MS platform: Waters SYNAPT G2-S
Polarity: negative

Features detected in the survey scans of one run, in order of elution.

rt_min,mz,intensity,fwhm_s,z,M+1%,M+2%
1.57,249.098,2.5e2,5,-,-,-
1.57,254.981,2.4e2,8,-,-,-
1.59,574.096,2.7e3,3,-,-,-
1.59,237.091,2.5e3,3,-,-,-
1.59,177.009,9.0e2,4,-,-,-
1.59,192.023,5.7e2,13,-,-,-
1.59,278.035,5.1e2,5,-,-,-
1.59,387.152,2.7e2,6,-,-,-
1.60,160.061,3.4e3,5,-,-,-
1.60,244.083,2.8e3,5,-,-,-
1.60,158.082,2.8e3,3,-,-,-
1.60,116.071,1.9e3,4,-,-,-
1.60,184.061,1.9e3,4,-,-,-
1.60,141.019,7.5e2,3,-,-,-
1.60,458.032,5.5e2,11,-,-,-
1.60,341.111,5.5e2,6,-,-,-
1.60,102.056,5.2e2,6,-,-,-
1.60,549.106,2.7e2,9,-,-,-
1.62,336.073,4.5e3,3,-,-,-
1.62,189.040,4.1e3,3,-,-,-
1.62,211.072,3.9e3,4,-,-,-
1.62,178.054,3.6e3,4,-,-,-
1.62,232.083,2.1e3,10,-,-,-
1.62,160.040,1.3e3,4,-,-,-
1.62,424.086,1.2e3,6,-,-,-
1.62,542.112,1.1e3,3,-,-,-
1.62,418.130,9.4e2,9,-,-,-
1.64,267.074,3.5e3,3,-,-,-
1.64,302.082,2.5e3,3,-,-,-
1.64,320.092,2.2e3,3,-,-,-
1.64,452.084,2.0e3,6,-,-,-
1.64,642.133,1.7e3,5,-,-,-
1.64,234.991,1.5e3,6,-,-,-
1.64,311.125,1.3e3,6,-,-,-
1.64,213.088,1.0e3,5,-,-,-
1.64,179.056,8.8e2,8,-,-,-
1.64,335.099,8.0e2,5,-,-,-
1.65,250.075,3.6e3,5,-,-,-
1.65,143.035,3.0e3,5,-,-,-
1.65,309.012,2.5e3,6,-,-,-
1.65,339.070,2.2e3,4,-,-,-
1.65,435.079,2.1e3,5,-,-,-
1.65,321.076,1.7e3,4,-,-,-
1.65,120.012,1.6e3,5,-,-,-
1.65,121.030,1.6e3,6,-,-,-
1.65,279.017,1.5e3,5,-,-,-
1.65,245.059,1.5e3,7,-,-,-
1.65,200.056,1.1e3,5,-,-,-
1.65,275.022,1.1e3,6,-,-,-
1.65,413.168,1.1e3,6,-,-,-
1.65,156.066,8.0e2,8,-,-,-
1.65,242.067,7.8e2,8,-,-,-
1.65,285.109,7.5e2,16,-,-,-
1.65,328.114,6.3e2,9,-,-,-
1.65,185.045,4.1e2,11,-,-,-
1.65,315.118,3.8e2,7,-,-,-
1.68,273.062,3.2e3,8,-,-,-
1.68,213.040,2.0e3,5,-,-,-
1.68,257.078,1.9e3,7,-,-,-
1.68,582.254,1.3e3,4,-,-,-
1.68,335.055,1.2e3,5,-,-,-
1.68,369.043,1.1e3,8,-,-,-
1.68,310.120,1.0e3,4,-,-,-
1.68,353.109,8.3e2,7,-,-,-
1.68,219.050,7.4e2,6,-,-,-
1.68,323.096,7.2e2,13,-,-,-
1.68,379.035,5.1e2,5,-,-,-
1.68,140.035,5.0e2,8,-,-,-
1.68,268.081,5.0e2,5,-,-,-
1.68,405.141,5.0e2,9,-,-,-
1.68,663.139,4.7e2,9,-,-,-
1.70,296.100,4.6e3,5,1,13,-
1.70,288.018,3.9e3,3,-,-,-
1.70,115.040,3.8e3,5,-,-,-
1.70,419.119,3.3e3,8,-,-,-
1.70,148.040,2.7e3,3,-,-,-
1.70,123.045,2.5e3,8,-,-,-
1.70,415.125,1.7e3,4,-,-,-
1.70,417.103,1.7e3,5,-,-,-
1.70,286.093,7.3e2,6,-,-,-
1.70,231.993,7.0e2,8,-,-,-
1.70,287.126,6.9e2,6,-,-,-
1.70,260.077,5.0e2,9,-,-,-
1.70,149.025,4.0e2,12,-,-,-
1.72,214.072,4.4e3,4,-,-,-
1.72,252.088,4.1e3,4,-,-,-
1.72,409.045,3.8e3,4,-,-,-
1.72,243.135,3.2e3,5,-,-,-
1.72,291.018,3.2e3,8,-,-,-
1.72,415.088,3.1e3,6,-,-,-
1.72,129.055,2.8e3,4,-,-,-
1.72,227.067,2.3e3,6,-,-,-
1.72,222.041,2.1e3,5,-,-,-
1.72,491.105,2.1e3,4,-,-,-
1.72,283.043,1.7e3,3,-,-,-
1.72,260.023,1.3e3,4,-,-,-
1.72,256.082,1.3e3,5,-,-,-
1.72,302.136,1.3e3,3,-,-,-
1.72,375.090,1.2e3,7,-,-,-
1.72,211.061,1.2e3,8,-,-,-
